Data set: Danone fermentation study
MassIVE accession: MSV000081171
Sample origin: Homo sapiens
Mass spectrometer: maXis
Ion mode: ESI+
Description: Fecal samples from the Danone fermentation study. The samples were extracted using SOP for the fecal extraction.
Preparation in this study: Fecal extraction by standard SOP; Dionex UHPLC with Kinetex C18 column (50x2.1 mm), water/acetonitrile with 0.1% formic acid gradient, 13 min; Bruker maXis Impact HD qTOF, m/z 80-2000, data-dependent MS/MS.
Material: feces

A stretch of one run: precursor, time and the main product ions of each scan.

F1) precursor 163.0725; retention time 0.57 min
Mass | Relative intensity
:-: | :-:
77.0374 | 69
99.0458 | 72
105.0344 | 491
119.1019 | 102
135.0796 | 86
139.9833 | 61
140.9885 | 66
141.0539 | 105
143.0385 | 97
148.0206 | 75
151.0491 | 61
154.9325 | 44
163.0758 | 999

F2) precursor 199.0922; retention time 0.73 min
Mass | Relative intensity
:-: | :-:
81.0681 | 67
95.0435 | 70
126.0902 | 84
137.0203 | 114
137.0949 | 82
141.9317 | 58
153.0569 | 64
156.9606 | 61
158.9632 | 55
160.9887 | 61
163.0763 | 73
171.0096 | 58
174.9749 | 131
180.0528 | 70
180.0750 | 58
180.1412 | 73
184.0969 | 87
187.0052 | 58
192.9860 | 67
199.0961 | 999

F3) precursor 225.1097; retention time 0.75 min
Mass | Relative intensity
:-: | :-:
97.0655 | 82
105.0069 | 127
105.0332 | 146
111.0425 | 120
112.9921 | 73
117.9781 | 70
122.0340 | 70
124.0421 | 101
132.9721 | 82
137.0000 | 76
144.1059 | 76
157.0040 | 67
160.9853 | 82
163.0714 | 76
165.1313 | 76
179.9592 | 54
180.9024 | 76
181.0273 | 76
182.9537 | 73
184.0084 | 76
203.0006 | 60
207.0695 | 130
207.1376 | 67
215.0207 | 67
215.0921 | 101
218.0246 | 70
221.0099 | 89
225.1093 | 999

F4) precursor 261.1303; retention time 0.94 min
Mass | Relative intensity
:-: | :-:
108.9954 | 45
109.0627 | 37
110.0089 | 42
125.0230 | 49
125.0584 | 68
125.0959 | 37
143.1072 | 183
144.1106 | 44
149.0529 | 39
157.0708 | 42
159.1148 | 37
161.0180 | 37
162.0745 | 68
171.0822 | 160
180.0904 | 475
182.0924 | 63
183.0998 | 36
191.0365 | 36
191.0592 | 44
199.0160 | 37
200.0469 | 36
201.9888 | 63
205.0173 | 36
217.0710 | 55
230.1138 | 42
243.0311 | 57
245.0686 | 45
261.1269 | 999

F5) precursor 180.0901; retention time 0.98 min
Mass | Relative intensity
:-: | :-:
107.0841 | 33
118.0484 | 81
125.0957 | 55
137.0280 | 41
143.1054 | 51
144.0627 | 48
153.0764 | 37
162.0801 | 64
163.1130 | 35
171.0850 | 999
171.1246 | 36
172.0906 | 53
180.0909 | 935

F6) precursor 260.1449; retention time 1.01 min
Mass | Relative intensity
:-: | :-:
85.0642 | 83
96.9972 | 77
118.0468 | 96
125.0956 | 193
126.0955 | 74
135.0593 | 129
143.1030 | 465
144.0616 | 157
145.0683 | 83
151.0717 | 187
162.0607 | 99
169.8374 | 77
171.0840 | 427
179.0716 | 80
180.0921 | 999
181.0542 | 66
183.1003 | 129
195.0697 | 99
199.0610 | 278
205.0355 | 74
216.0567 | 69
217.0748 | 212
233.0174 | 99
235.1003 | 69
243.0328 | 110
248.0922 | 72
251.1046 | 88
252.0889 | 116

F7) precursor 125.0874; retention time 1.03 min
Mass | Relative intensity
:-: | :-:
81.0621 | 266
83.0901 | 786
84.9579 | 999
91.0528 | 466
102.9763 | 506
107.0711 | 360
112.0251 | 360
113.0661 | 559
122.0667 | 347

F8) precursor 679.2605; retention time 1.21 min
Mass | Relative intensity
:-: | :-:
337.1021 | 430
338.1102 | 134
365.1364 | 999
366.1070 | 38
366.1386 | 140
367.1368 | 39

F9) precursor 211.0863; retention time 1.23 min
Mass | Relative intensity
:-: | :-:
105.0329 | 610
106.0380 | 94
121.0884 | 69
123.0474 | 66
134.0186 | 124
139.0055 | 133
147.0657 | 94
149.0590 | 999
149.9651 | 81
150.0632 | 160
151.0737 | 51
153.0540 | 57
175.1507 | 69
195.0977 | 69

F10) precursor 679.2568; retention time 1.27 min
Mass | Relative intensity
:-: | :-:
197.0176 | 31
337.1039 | 470
338.1017 | 176
349.2429 | 31
365.1372 | 999
366.1408 | 324
367.1454 | 76
411.0795 | 31
416.8260 | 30
494.2541 | 32
504.4971 | 44
547.2561 | 30

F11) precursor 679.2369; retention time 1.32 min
Mass | Relative intensity
:-: | :-:
126.8986 | 30
323.6902 | 36
337.1066 | 512
338.1135 | 113
365.1357 | 999
366.1385 | 179
368.1358 | 38

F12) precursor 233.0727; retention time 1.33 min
Mass | Relative intensity
:-: | :-:
102.0560 | 155
105.0326 | 999
119.0644 | 258
123.0817 | 207
160.9862 | 172
164.0516 | 310
164.9650 | 241
171.1129 | 224
172.0585 | 198
187.0298 | 224
188.0453 | 164
190.9043 | 181
193.0444 | 155
202.1320 | 215
209.0678 | 164
211.0428 | 155
215.0182 | 637
217.0265 | 164
218.0558 | 233
222.0740 | 215

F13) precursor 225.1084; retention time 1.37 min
Mass | Relative intensity
:-: | :-:
85.0658 | 62
95.0840 | 68
101.0602 | 57
105.0213 | 133
117.9792 | 60
131.0661 | 68
141.9598 | 60
149.0626 | 49
149.0847 | 60
150.9874 | 49
154.9442 | 62
159.9757 | 54
161.0329 | 79
161.9649 | 87
162.9664 | 46
173.0458 | 62
177.9824 | 54
189.9902 | 51
192.1111 | 51
192.9753 | 73
203.0930 | 97
207.1353 | 84
218.9550 | 54
225.1103 | 999

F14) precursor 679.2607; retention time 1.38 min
Mass | Relative intensity
:-: | :-:
337.1024 | 383
338.1039 | 110
365.1350 | 999
366.1379 | 357
368.1501 | 30
441.9287 | 31
571.5905 | 37
586.4431 | 37

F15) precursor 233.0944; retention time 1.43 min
Mass | Relative intensity
:-: | :-:
105.0333 | 999
137.0970 | 340
160.9935 | 233
163.0762 | 631
170.9216 | 213
179.0065 | 155
184.0061 | 242
188.0731 | 446
196.9883 | 233
197.0137 | 466
198.0184 | 262
209.0664 | 359
215.0237 | 369
216.0256 | 194

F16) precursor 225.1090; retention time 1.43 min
Mass | Relative intensity
:-: | :-:
95.0494 | 69
105.0317 | 178
121.0271 | 82
126.0519 | 102
151.0712 | 185
159.9744 | 56
177.9780 | 82
202.9790 | 66
207.0567 | 82
207.0871 | 76
207.1407 | 73
210.0820 | 82
212.9819 | 155
217.0724 | 89
223.0184 | 73
223.0948 | 59
225.1082 | 999

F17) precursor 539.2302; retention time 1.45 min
Mass | Relative intensity
:-: | :-:
137.0630 | 121
149.0627 | 69
154.9395 | 65
165.0702 | 79
191.0892 | 72
206.9663 | 79
215.0228 | 164
225.0867 | 65
225.1116 | 531
257.0343 | 72
267.0558 | 65
284.8956 | 69
291.0467 | 92
291.9215 | 79
305.0741 | 82
316.9168 | 105
334.8606 | 82
337.1043 | 999
338.1008 | 190
354.7285 | 88
365.1355 | 121
366.1067 | 95
390.9771 | 98
401.0831 | 72
413.1344 | 98
493.1837 | 85
499.7504 | 72
500.5727 | 85

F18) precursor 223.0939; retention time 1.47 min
Mass | Relative intensity
:-: | :-:
105.0324 | 93
106.0372 | 72
119.0813 | 78
141.0209 | 81
159.9685 | 51
166.1219 | 96
178.9867 | 102
195.0484 | 93
197.0099 | 84
199.0249 | 78
200.1323 | 84
205.1579 | 69
206.9756 | 81
207.9422 | 69
217.0404 | 48
218.0303 | 66
223.0919 | 999

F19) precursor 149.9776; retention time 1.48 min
Mass | Relative intensity
:-: | :-:
95.0500 | 126
105.0326 | 999
106.0345 | 280
109.0652 | 75
124.8867 | 79
132.0040 | 196
140.9683 | 112

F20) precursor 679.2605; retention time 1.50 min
Mass | Relative intensity
:-: | :-:
337.1045 | 539
338.1105 | 88
365.0654 | 30
365.1362 | 999
366.1393 | 403

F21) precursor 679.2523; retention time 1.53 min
Mass | Relative intensity
:-: | :-:
300.8678 | 33
337.1042 | 647
338.1084 | 64
365.1363 | 999
366.0804 | 44
366.1396 | 259
367.1437 | 57

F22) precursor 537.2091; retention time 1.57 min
Mass | Relative intensity
:-: | :-:
225.1077 | 121
226.1143 | 32
336.8289 | 33
337.1041 | 999
338.1093 | 157
479.0831 | 31

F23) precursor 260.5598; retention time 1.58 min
Mass | Relative intensity
:-: | :-:
84.9578 | 479
105.0345 | 541
111.0451 | 479
143.1072 | 603
160.9387 | 999
160.9727 | 437
177.0452 | 479
178.9543 | 479
194.0873 | 687
196.9979 | 375
215.0226 | 375
215.1626 | 354
217.0768 | 603
219.0188 | 354
221.0997 | 958
225.1507 | 728
229.0102 | 375
241.0686 | 354
252.9977 | 458

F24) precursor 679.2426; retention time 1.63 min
Mass | Relative intensity
:-: | :-:
291.0842 | 36
337.0532 | 46
337.1019 | 546
338.1116 | 175
365.0929 | 57
365.1365 | 999
366.1427 | 320

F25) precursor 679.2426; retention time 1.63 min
Mass | Relative intensity
:-: | :-:
139.0386 | 64
337.1026 | 519
338.1033 | 70
365.1349 | 999
366.1368 | 166

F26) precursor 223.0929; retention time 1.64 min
Mass | Relative intensity
:-: | :-:
79.0576 | 78
82.0730 | 71
99.0466 | 50
101.0568 | 42
106.0690 | 48
122.8404 | 38
140.0421 | 86
145.0160 | 65
155.9735 | 40
165.0951 | 52
177.0951 | 40
177.9793 | 40
190.9599 | 44
205.0821 | 34
210.9940 | 46
215.0157 | 50
223.0934 | 999

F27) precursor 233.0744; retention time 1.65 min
Mass | Relative intensity
:-: | :-:
105.0299 | 61
106.0370 | 32
111.0314 | 38
117.1423 | 45
146.9957 | 29
159.0643 | 48
162.0640 | 35
164.1056 | 38
172.0622 | 47
186.0781 | 29
197.0129 | 126
215.0249 | 44
219.0654 | 39
221.0064 | 32
233.0773 | 999

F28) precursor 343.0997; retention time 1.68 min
Mass | Relative intensity
:-: | :-:
105.0342 | 231
139.0349 | 31
149.0650 | 39
163.0758 | 999
164.0798 | 112
181.0470 | 41
203.0227 | 32

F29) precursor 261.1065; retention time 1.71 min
Mass | Relative intensity
:-: | :-:
74.9308 | 58
105.0257 | 71
106.0695 | 66
123.0823 | 50
136.9306 | 60
143.1023 | 55
154.9981 | 68
165.0593 | 66
166.9550 | 71
170.1168 | 73
174.0016 | 76
196.0941 | 100
205.0392 | 58
206.9394 | 107
213.9726 | 73
216.1579 | 79
219.1156 | 60
230.0812 | 87
232.9414 | 50
235.0306 | 55
238.9239 | 87
252.0903 | 71
261.1096 | 999

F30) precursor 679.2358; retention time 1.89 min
Mass | Relative intensity
:-: | :-:
337.1063 | 581
338.1105 | 139
365.1339 | 999
366.1375 | 213
367.1354 | 78

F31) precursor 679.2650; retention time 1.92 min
Mass | Relative intensity
:-: | :-:
337.1058 | 431
338.1097 | 86
365.1347 | 999
366.1390 | 176
517.1171 | 31

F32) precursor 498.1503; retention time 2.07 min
Mass | Relative intensity
:-: | :-:
125.0604 | 34
133.0496 | 119
134.0518 | 59
153.0557 | 145
154.0593 | 73
169.0518 | 43
170.0559 | 82
177.0107 | 36
185.0408 | 42
185.0804 | 999
186.0850 | 62
197.0824 | 107
209.0769 | 109
227.0913 | 82
228.0882 | 40
251.0906 | 43
253.1111 | 49
259.0642 | 54
281.1008 | 122
282.1063 | 36
299.1096 | 107
317.0833 | 49
317.1225 | 90
318.0899 | 39
337.0928 | 39
347.1320 | 93
351.0947 | 40
498.1522 | 380

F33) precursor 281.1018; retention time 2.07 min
Mass | Relative intensity
:-: | :-:
81.0344 | 72
153.0172 | 83
154.0600 | 79
155.0596 | 77
158.9958 | 162
161.0098 | 85
169.0513 | 95
170.0536 | 87
175.1479 | 79
177.0057 | 79
182.0546 | 91
183.0643 | 79
184.0656 | 149
185.0789 | 369
195.0726 | 133
197.0831 | 85
202.0505 | 182
211.0555 | 108
219.0185 | 91
220.0662 | 81
223.0609 | 102
232.0644 | 95
237.1345 | 97
259.0648 | 216
263.0935 | 222
268.0692 | 999
277.0518 | 116
277.0879 | 247

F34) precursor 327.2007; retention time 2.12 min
Mass | Relative intensity
:-: | :-:
89.0604 | 999
90.0626 | 126
95.0481 | 63
99.0794 | 61
107.0745 | 90
125.0647 | 78
133.0860 | 321
135.0989 | 56
140.0361 | 61
163.0844 | 90
169.0733 | 56
177.1138 | 352
181.0523 | 61
182.1132 | 73
187.0249 | 56
221.1386 | 109
244.9928 | 70
253.0040 | 83
280.8886 | 61
280.9287 | 63
282.1431 | 58
299.0913 | 61
301.0715 | 61
314.0494 | 58
324.0177 | 68
325.1625 | 131
325.2039 | 63
327.2037 | 729

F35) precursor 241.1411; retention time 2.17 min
Mass | Relative intensity
:-: | :-:
96.0525 | 70
105.0347 | 65
110.0503 | 50
113.9578 | 47
137.0977 | 40
151.0835 | 55
154.1872 | 63
157.0171 | 40
160.0378 | 38
161.0998 | 55
163.1148 | 33
167.0312 | 45
173.0111 | 33
175.0059 | 37
176.1473 | 50
193.0327 | 37
198.9750 | 61
207.1122 | 55
215.0186 | 42
217.0137 | 38
217.9539 | 33
221.1290 | 40
222.0964 | 35
223.0800 | 35
223.1320 | 111
223.1518 | 66
224.1583 | 37
241.1427 | 999

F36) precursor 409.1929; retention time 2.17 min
Mass | Relative intensity
:-: | :-:
116.0706 | 87
123.0888 | 81
161.0115 | 75
161.0453 | 72
173.0056 | 91
179.0034 | 97
185.0945 | 75
188.0976 | 94
209.0098 | 153
215.0188 | 150
220.8285 | 122
241.1407 | 125
262.9196 | 72
284.1663 | 81
290.9878 | 75
300.1223 | 78
305.1166 | 81
325.1559 | 97
334.9957 | 97
362.3281 | 106
363.0678 | 87
367.0374 | 97
370.8445 | 87
388.0840 | 75
391.1949 | 637
392.2008 | 119
407.1879 | 103
409.1948 | 999

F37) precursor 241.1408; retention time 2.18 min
Mass | Relative intensity
:-: | :-:
81.8801 | 62
99.0452 | 116
105.0695 | 67
110.0584 | 76
113.0094 | 54
138.0626 | 54
139.0737 | 81
148.0730 | 65
149.0925 | 113
151.0791 | 92
155.0683 | 57
164.0804 | 89
165.0915 | 70
171.0051 | 89
176.9832 | 54
177.0493 | 65
178.9398 | 65
181.0499 | 73
195.1400 | 70
197.1350 | 81
198.9572 | 57
204.1128 | 59
223.1416 | 97
225.1544 | 67
226.0633 | 62
231.0164 | 65
235.0188 | 86
241.1374 | 999

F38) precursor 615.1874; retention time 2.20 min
Mass | Relative intensity
:-: | :-:
301.0761 | 112
337.1057 | 999
338.1089 | 205

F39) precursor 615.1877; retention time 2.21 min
Mass | Relative intensity
:-: | :-:
301.0736 | 116
337.1035 | 999
338.1053 | 254

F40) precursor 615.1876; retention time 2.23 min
Mass | Relative intensity
:-: | :-:
301.0727 | 121
337.1043 | 999
338.1073 | 170

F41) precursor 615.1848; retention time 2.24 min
Mass | Relative intensity
:-: | :-:
301.0410 | 34
301.0749 | 213
303.0551 | 30
337.1046 | 999
338.1099 | 268
339.1147 | 54
471.0365 | 40

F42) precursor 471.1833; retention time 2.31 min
Mass | Relative intensity
:-: | :-:
115.0834 | 19
170.0553 | 18
176.0730 | 24
177.0430 | 18
185.0327 | 18
213.1097 | 18
214.1174 | 18
234.0890 | 109
235.0969 | 97
243.0862 | 36
251.0662 | 25
259.0799 | 31
261.1026 | 38
282.1795 | 20
283.1519 | 22
306.0675 | 21
316.0015 | 18
357.0902 | 28
366.1413 | 20
391.3882 | 19
421.0334 | 20
439.1618 | 19
441.1677 | 23
468.1836 | 29
468.6781 | 38
469.1729 | 22
469.2141 | 27
471.1837 | 999

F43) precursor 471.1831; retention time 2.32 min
Mass | Relative intensity
:-: | :-:
154.9389 | 37
169.0851 | 37
177.0577 | 39
179.0043 | 74
183.0646 | 37
185.0350 | 80
194.0588 | 59
201.0378 | 81
215.0234 | 47
221.9945 | 40
230.0483 | 46
234.0849 | 119
235.0950 | 53
243.0895 | 37
266.1461 | 43
277.1018 | 40
283.1122 | 53
283.1511 | 53
292.0616 | 50
325.1006 | 41
339.1310 | 51
366.1434 | 39
409.1780 | 39
418.0794 | 40
437.1278 | 57
441.1780 | 84
468.1940 | 39
471.1826 | 999

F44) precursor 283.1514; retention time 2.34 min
Mass | Relative intensity
:-: | :-:
124.0754 | 33
143.1098 | 28
160.9894 | 30
163.0035 | 25
165.1007 | 30
168.1543 | 26
185.1518 | 26
186.1496 | 29
193.0868 | 24
215.0252 | 28
218.0573 | 27
229.0392 | 29
231.0698 | 23
236.9403 | 26
243.0345 | 23
247.0843 | 23
247.9413 | 28
248.2987 | 29
254.9904 | 29
260.0011 | 31
265.1166 | 61
265.1357 | 66
265.2501 | 49
267.1643 | 41
272.1108 | 35
273.9700 | 32
281.1344 | 133
283.1523 | 999

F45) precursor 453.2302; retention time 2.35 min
Mass | Relative intensity
:-: | :-:
127.0358 | 101
131.0455 | 85
158.0422 | 81
180.0103 | 140
182.0941 | 101
188.0534 | 88
197.0159 | 91
199.0593 | 72
213.0809 | 75
234.0854 | 91
267.0506 | 88
269.0322 | 85
286.1038 | 94
293.1085 | 104
299.0114 | 78
301.0764 | 85
331.1180 | 111
345.1284 | 85
351.1185 | 133
355.1475 | 72
419.1047 | 75
432.0534 | 81
435.2210 | 553
436.2204 | 117
438.4438 | 94
451.0934 | 88
451.2294 | 75
453.2291 | 999

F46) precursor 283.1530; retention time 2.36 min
Mass | Relative intensity
:-: | :-:
111.0766 | 53
125.0925 | 95
127.0727 | 47
133.1068 | 42
140.9561 | 40
149.0162 | 40
149.1010 | 47
169.0487 | 45
169.0838 | 43
175.0329 | 45
178.0558 | 43
185.0802 | 40
186.9512 | 53
193.1294 | 40
194.9562 | 52
194.9972 | 43
199.0409 | 55
208.0574 | 52
212.0844 | 42
235.1313 | 55
247.0698 | 53
265.1074 | 40
265.1382 | 137
266.1451 | 87
270.0316 | 45
274.0655 | 58
281.1400 | 45
283.1506 | 999

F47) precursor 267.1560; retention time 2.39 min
Mass | Relative intensity
:-: | :-:
84.9549 | 65
97.1007 | 52
123.0657 | 28
132.0514 | 44
151.0200 | 33
169.0941 | 29
175.1179 | 30
177.0543 | 37
179.0113 | 42
192.8279 | 33
193.0054 | 42
196.0805 | 29
197.0132 | 40
210.1155 | 34
213.9872 | 42
215.0292 | 26
219.0971 | 28
229.0568 | 36
237.0949 | 33
243.0348 | 28
245.0386 | 45
245.0724 | 95
249.0966 | 34
250.1178 | 30
251.1658 | 32
257.0536 | 45
261.8350 | 28
267.1580 | 999

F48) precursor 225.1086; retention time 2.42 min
Mass | Relative intensity
:-: | :-:
99.0461 | 109
109.0067 | 71
119.0842 | 152
121.0604 | 62
122.0574 | 90
123.1122 | 74
138.0850 | 84
140.1417 | 65
147.0401 | 68
149.0986 | 62
150.9400 | 65
163.1166 | 81
165.0832 | 65
166.0773 | 136
173.0977 | 68
179.0026 | 115
179.0681 | 140
179.1024 | 84
181.1124 | 74
201.0385 | 74
201.9822 | 78
205.0392 | 65
207.0410 | 68
207.1032 | 90
209.0507 | 87
212.0462 | 115
219.0446 | 65
225.1116 | 999

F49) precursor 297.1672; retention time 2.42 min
Mass | Relative intensity
:-: | :-:
81.0704 | 64
85.0642 | 86
95.0457 | 67
95.0850 | 64
98.9744 | 83
138.0367 | 64
148.1230 | 78
149.0588 | 70
156.0431 | 140
193.0844 | 64
204.0558 | 81
209.0587 | 75
215.1177 | 62
216.0958 | 94
217.0486 | 67
231.0584 | 86
231.1351 | 64
247.1035 | 70
250.0598 | 91
272.0764 | 94
272.1047 | 121
274.1641 | 75
275.0764 | 70
275.1570 | 72
278.1370 | 62
285.1161 | 64
295.1469 | 91
297.1674 | 999

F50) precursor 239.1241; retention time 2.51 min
Mass | Relative intensity
:-: | :-:
81.0728 | 91
83.0481 | 62
105.0354 | 87
106.0371 | 50
111.0764 | 53
123.0783 | 89
127.9942 | 62
149.9910 | 62
151.0711 | 80
151.1109 | 55
161.1124 | 57
163.0753 | 197
166.0765 | 64
167.1042 | 55
182.0018 | 50
191.1066 | 57
192.0561 | 71
195.0974 | 73
204.0564 | 69
214.9627 | 59
217.0152 | 64
217.0411 | 101
220.1004 | 53
221.0834 | 57
221.1164 | 94
222.1592 | 66
235.1270 | 50
239.1264 | 999

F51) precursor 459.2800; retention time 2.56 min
Mass | Relative intensity
:-: | :-:
89.0591 | 687
91.0640 | 75
131.0714 | 92
131.0873 | 73
133.0846 | 949
157.0159 | 65
165.0241 | 57
177.1075 | 400
191.0520 | 71
202.0746 | 57
221.0877 | 61
221.1455 | 105
225.0381 | 73
247.1003 | 59
249.0793 | 98
249.1100 | 142
265.1580 | 157
283.1725 | 73
299.1127 | 69
305.0986 | 57
315.0560 | 103
340.1929 | 73
370.0674 | 75
371.2419 | 111
374.1272 | 82
405.1696 | 73
415.2682 | 63
459.2832 | 999
